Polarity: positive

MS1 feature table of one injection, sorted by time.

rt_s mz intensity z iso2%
266 676.097 1.4e1 - -
267 641.158 2.2e1 - -
267 768.068 1.7e1 - -
267 678.576 1.2e1 - -
268 518.202 4.0e1 - -
268 796.405 2.9e1 - -
268 565.157 5.6e1 - -
269 737.077 5.8e1 - -
269 736.733 3.3e1 3 -
269 155.032 2.2e1 - -
269 393.211 1.5e1 - -
269 565.144 6.0e1 - -
269 737.413 3.2e1 - -
269 102.010 1.2e1 - -
270 113.967 4.6e1 - -
270 577.149 4.5e1 - -
270 581.159 3.5e1 - -
270 497.213 2.9e1 - -
270 115.965 1.5e1 - -
270 235.179 2.8e1 - -
271 374.230 5.5e1 - -
271 359.232 2.3e1 - -
271 112.014 2.0e1 - -
271 678.082 1.8e1 - -
271 771.208 5.8e1 - -
271 186.961 2.6e1 - -
272 682.135 6.2e1 - -
272 111.982 1.4e1 - -
273 593.161 5.1e1 - -
273 566.165 3.2e1 - -
273 201.120 2.2e1 - -
273 578.157 2.1e1 - -
273 110.016 1.2e1 - -
274 159.964 1.3e1 - -
274 496.210 5.3e1 - -
274 147.037 1.4e1 - -
275 186.955 3.1e1 - -
275 618.273 1.5e1 - -
275 791.179 1.5e1 - -
276 158.003 2.6e1 - -
276 756.305 2.2e1 - -
276 169.977 1.3e1 - -
276 130.007 1.2e1 - -
277 819.204 2.4e1 - -
277 785.186 2.4e1 - -
277 112.019 1.3e1 - -
278 363.142 6.1e1 - -
278 356.230 6.1e1 - -
278 113.965 5.1e1 - -
278 378.100 4.4e1 - -
279 639.150 6.5e1 - -
279 370.236 6.1e1 - -
279 111.017 3.1e1 - -
279 577.156 7.0e1 - -
279 611.161 5.0e1 - -
279 559.160 2.6e1 - -
280 538.222 6.8e1 - -
280 437.996 2.5e1 - -
280 520.198 7.1e1 - -
280 110.016 1.3e1 - -
280 102.012 1.2e1 - -
281 565.143 3.3e1 - -
282 577.148 6.8e1 - -
282 303.047 5.4e1 - -
282 128.952 4.5e1 - -
283 165.057 3.5e1 - -
283 578.170 2.7e1 - -
283 933.266 1.5e1 - -
284 445.108 3.7e1 - -
284 115.963 1.2e1 - -
284 735.894 2.4e1 2 -
284 169.979 1.5e1 - -
285 831.218 5.1e1 - -
285 898.200 3.9e1 - -
285 897.211 6.5e1 - -
287 159.960 1.3e1 - -
288 113.964 5.1e1 - -
288 186.957 3.8e1 - -
288 141.959 3.7e1 - -
288 578.151 3.1e1 - -
289 110.018 1.5e1 - -
289 463.123 3.5e1 - -
289 607.167 1.6e1 - -
290 128.950 3.9e1 - -
290 565.152 1.8e1 - -
290 112.016 1.3e1 - -
290 624.271 3.8e1 - -
290 900.148 1.9e1 - -
290 758.689 1.5e1 - -
291 833.204 5.4e1 - -
291 428.072 5.6e1 - -
291 816.201 3.5e1 - -
291 839.163 2.7e1 - -
291 395.203 1.5e1 - -
291 339.104 1.3e1 - -
292 828.163 5.9e1 - -
292 1626.377 3.3e1 - -
292 1627.334 2.2e1 - -
292 177.054 6.8e1 - -
292 1625.322 5.7e1 - -
292 812.666 4.9e1 2 -
292 579.171 1.9e1 - -
293 1624.345 5.7e1 - -
293 813.164 4.5e1 2 -
293 812.166 1.3e1 - -
293 1594.317 6.5e1 1 -
293 624.281 3.9e1 - -
293 798.683 2.5e1 - -
294 793.173 6.4e1 - -
294 797.656 5.4e1 2 -
294 793.198 5.1e1 - -
294 649.083 3.6e1 - -
294 479.104 2.9e1 - -
294 607.173 1.9e1 - -
294 1598.310 1.6e1 - -
295 413.066 4.5e1 - -
295 493.137 3.0e1 - -
296 851.243 2.9e1 - -
296 663.805 1.3e1 - -
296 851.261 2.9e1 - -
296 130.010 1.3e1 - -
297 113.966 4.7e1 - -
297 389.143 2.4e1 - -
297 405.109 2.0e1 - -
297 305.067 3.1e1 - -
297 677.202 2.7e1 - -
298 128.954 4.4e1 - -
298 141.959 3.8e1 - -
298 314.280 6.2e1 - -
299 182.190 6.0e1 - -
299 115.965 1.5e1 - -
299 991.258 6.7e1 - -
299 976.292 2.6e1 - -
299 111.987 1.7e1 - -
299 154.992 1.2e1 - -
300 772.221 7.2e1 - -
300 594.270 5.3e1 - -
301 596.171 4.1e1 - -
301 449.110 1.3e1 - -
301 182.984 1.2e1 - -
302 569.811 4.7e1 - -
302 566.134 1.9e1 - -
302 961.253 1.8e1 - -
303 565.148 6.7e1 - -
303 738.117 3.7e1 - -
303 534.211 2.9e1 - -
303 112.017 1.9e1 - -
303 545.177 1.3e1 - -
304 655.179 5.2e1 - -
304 589.181 2.2e1 - -
306 509.123 4.3e1 - -
306 307.100 4.7e1 - -
306 163.064 2.1e1 - -
306 456.250 1.8e1 - -
307 442.224 5.6e1 - -
307 537.241 1.5e1 - -
307 110.015 1.2e1 - -
308 102.014 1.4e1 - -
308 331.082 1.3e1 - -
308 177.054 2.0e1 - -
309 191.141 7.2e1 1 -
309 133.102 4.3e1 - -
310 113.964 5.5e1 - -
310 130.009 1.5e1 - -
310 393.199 4.5e1 - -
310 111.980 2.7e1 - -
311 186.955 2.9e1 - -
311 158.005 3.6e1 - -
312 607.161 3.3e1 - -
312 186.960 2.9e1 - -
312 656.200 1.9e1 - -
312 535.082 1.7e1 - -
313 601.170 4.4e1 - -
313 115.966 1.2e1 - -
313 655.185 5.5e1 - -
313 271.063 3.1e1 - -
313 565.146 1.7e1 - -
314 550.243 6.3e1 - -
314 786.203 3.9e1 - -
314 449.114 3.3e1 - -
315 401.165 2.4e1 - -
316 105.033 4.4e1 - -
316 235.013 1.6e1 - -
317 110.021 1.5e1 - -
318 588.077 7.1e1 - -
318 525.122 5.7e1 - -
318 330.071 3.7e1 - -
318 1321.305 2.3e1 - -
318 1019.239 1.5e1 - -
319 522.238 6.5e1 - -
319 1530.272 5.7e1 1 -
319 493.660 4.2e1 - -
319 1533.271 2.8e1 - -
319 509.123 2.7e1 - -
319 633.076 2.5e1 - -
319 593.058 2.3e1 - -
319 508.121 2.1e1 - -
319 469.040 2.0e1 - -
319 999.222 1.9e1 - -
320 589.061 1.8e1 - -
320 631.091 1.2e1 - -
320 301.071 5.5e1 - -
320 925.227 4.8e1 - -
320 562.041 1.7e1 - -
321 802.226 2.2e1 - -
321 133.099 1.8e1 - -
322 195.133 2.0e1 - -
322 130.008 1.6e1 - -
323 128.954 4.5e1 - -
323 145.934 1.5e1 - -
323 715.190 1.8e1 - -
323 115.964 1.3e1 - -
324 102.014 1.6e1 - -
324 113.964 5.2e1 - -
324 112.015 1.8e1 - -
325 111.984 1.8e1 - -
326 141.962 3.9e1 - -
326 521.239 3.4e1 - -
326 186.959 3.0e1 - -
326 158.000 2.8e1 - -
326 684.186 5.6e1 - -
326 128.951 4.7e1 - -
327 776.218 1.5e1 - -
327 550.250 1.3e1 - -
328 186.956 3.8e1 - -
329 112.958 1.3e1 - -
332 331.080 6.5e1 - -
332 759.211 3.1e1 - -
332 463.219 1.6e1 - -
332 736.221 1.6e1 - -
332 565.164 1.2e1 - -
332 491.123 5.9e1 - -
332 653.181 2.8e1 - -
332 514.148 2.0e1 - -
332 479.118 1.7e1 - -
333 516.161 4.4e1 - -
333 509.138 2.4e1 - -
333 110.019 1.7e1 - -
334 128.955 4.6e1 - -
334 130.004 1.3e1 - -
334 171.991 1.8e1 - -
335 596.305 1.2e1 - -
335 328.296 2.4e1 - -
336 635.282 1.9e1 - -
336 130.967 6.3e1 - -
338 234.992 1.4e1 - -
338 741.216 1.8e1 - -
338 743.215 1.3e1 - -
339 565.154 1.2e1 - -
339 599.302 2.1e1 - -
340 158.003 3.5e1 - -
340 209.086 1.7e1 - -
340 100.511 1.3e1 - -
341 177.058 1.4e1 - -
341 141.963 4.2e1 - -
342 301.072 1.7e1 - -
342 111.984 2.6e1 - -
343 431.182 1.7e1 - -
343 100.509 1.6e1 - -
344 711.187 3.7e1 - -
345 773.219 4.6e1 - -
345 110.020 1.8e1 - -
345 580.121 2.3e1 - -
346 159.966 1.5e1 - -
347 213.151 6.0e1 - -
347 985.456 1.5e1 - -
347 171.993 1.2e1 - -
348 186.959 3.4e1 - -
348 985.194 1.6e1 - -
348 1052.059 1.8e1 - -
349 130.008 1.7e1 - -
349 1125.650 1.6e1 - -
349 1125.190 1.9e1 - -
350 115.965 1.6e1 - -
352 154.990 1.8e1 - -
352 113.965 7.1e1 - -
352 141.959 4.5e1 - -
352 114.970 1.6e1 - -
353 165.026 2.1e1 - -
353 362.283 1.5e1 - -
354 269.178 1.8e1 - -
355 139.038 4.1e1 - -
355 121.030 1.7e1 - -
355 1209.198 1.5e1 - -
356 789.335 1.8e1 - -
356 1025.184 1.5e1 - -
356 237.961 4.0e1 - -
356 358.143 2.6e1 - -
357 1468.736 4.0e1 - -
358 112.016 2.6e1 - -
358 158.006 2.4e1 - -
358 111.983 1.8e1 - -
359 1488.947 1.2e1 - -
360 745.195 5.6e1 - -
360 186.955 4.3e1 - -
360 746.208 3.0e1 - -
360 285.168 4.4e1 - -
360 447.231 2.0e1 - -
361 211.130 6.4e1 - -
362 110.021 1.8e1 - -
363 319.227 1.9e1 - -
363 631.167 6.0e1 - -
364 353.080 2.8e1 - -
364 776.195 4.3e1 1 -
364 130.012 1.5e1 - -
365 660.205 6.0e1 - -
365 128.953 5.7e1 - -
365 110.017 1.9e1 - -
366 331.081 3.7e1 - -
367 660.191 4.6e1 - -
367 711.186 1.4e1 - -
368 629.131 6.2e1 - -
369 1310.175 1.3e1 - -
370 817.243 2.8e1 - -
370 156.971 2.1e1 - -
371 171.994 1.6e1 - -
371 112.963 1.3e1 - -
371 102.015 1.6e1 - -
371 110.019 1.5e1 - -
372 130.009 1.5e1 - -
373 115.965 1.8e1 - -
373 1048.208 1.3e1 - -
374 659.198 4.5e1 - -
374 855.308 2.6e1 - -
374 111.983 2.1e1 - -
374 479.130 1.8e1 - -
375 113.965 6.4e1 - -
375 141.961 4.7e1 - -
375 112.018 2.5e1 - -
375 100.510 1.7e1 - -
375 154.991 1.3e1 - -
375 171.992 1.8e1 - -
376 115.076 2.5e1 - -
376 112.955 1.4e1 - -
377 331.080 3.4e1 - -
377 509.140 2.9e1 - -
377 175.150 2.0e1 - -
377 169.975 1.3e1 - -
378 113.964 7.0e1 - -
379 209.156 1.9e1 - -
379 186.958 4.5e1 - -
379 161.134 2.9e1 - -
380 115.965 1.8e1 - -
380 197.155 1.4e1 - -
381 669.165 4.4e1 - -
382 128.951 5.0e1 - -
382 457.111 2.7e1 - -
382 130.007 1.4e1 - -
383 478.146 6.2e1 - -
383 442.265 6.1e1 - -
383 130.968 6.4e1 - -
384 143.961 1.1e1 - -
385 102.013 1.2e1 - -
386 154.986 1.3e1 - -
386 112.955 1.2e1 - -
387 284.076 2.8e1 - -
387 195.138 4.7e1 - -
387 159.965 1.6e1 - -
388 158.004 2.7e1 - -
389 111.983 2.4e1 - -
389 100.508 1.3e1 - -
389 729.191 4.9e1 - -
390 405.117 5.3e1 - -
390 141.961 3.9e1 - -
390 186.956 4.1e1 - -
391 139.987 2.1e1 - -
392 171.995 1.2e1 - -
393 169.975 1.5e1 - -
393 700.188 1.4e1 - -
394 156.968 1.4e1 - -
395 128.953 6.3e1 - -
396 169.977 2.0e1 - -
396 102.010 1.3e1 - -
396 130.009 1.2e1 - -
396 145.931 1.2e1 - -
398 111.985 2.8e1 - -
398 158.000 2.3e1 - -
398 567.295 1.6e1 - -
400 172.001 1.5e1 - -
402 258.892 1.1e1 - -
403 186.957 5.3e1 - -
403 112.016 3.3e1 - -
403 110.017 2.0e1 - -
404 102.014 1.5e1 - -
405 145.928 1.2e1 - -
405 130.011 2.1e1 - -
406 139.990 1.3e1 - -
407 115.964 1.8e1 - -
408 286.174 1.5e1 - -
408 186.961 4.2e1 - -
409 158.003 3.1e1 - -
409 356.099 2.6e1 - -
409 117.956 1.3e1 - -
409 156.970 1.4e1 - -
411 169.976 1.7e1 - -
412 112.960 1.5e1 - -
412 184.986 1.4e1 - -
413 113.963 6.4e1 - -
414 100.509 1.7e1 - -
414 159.970 1.4e1 - -
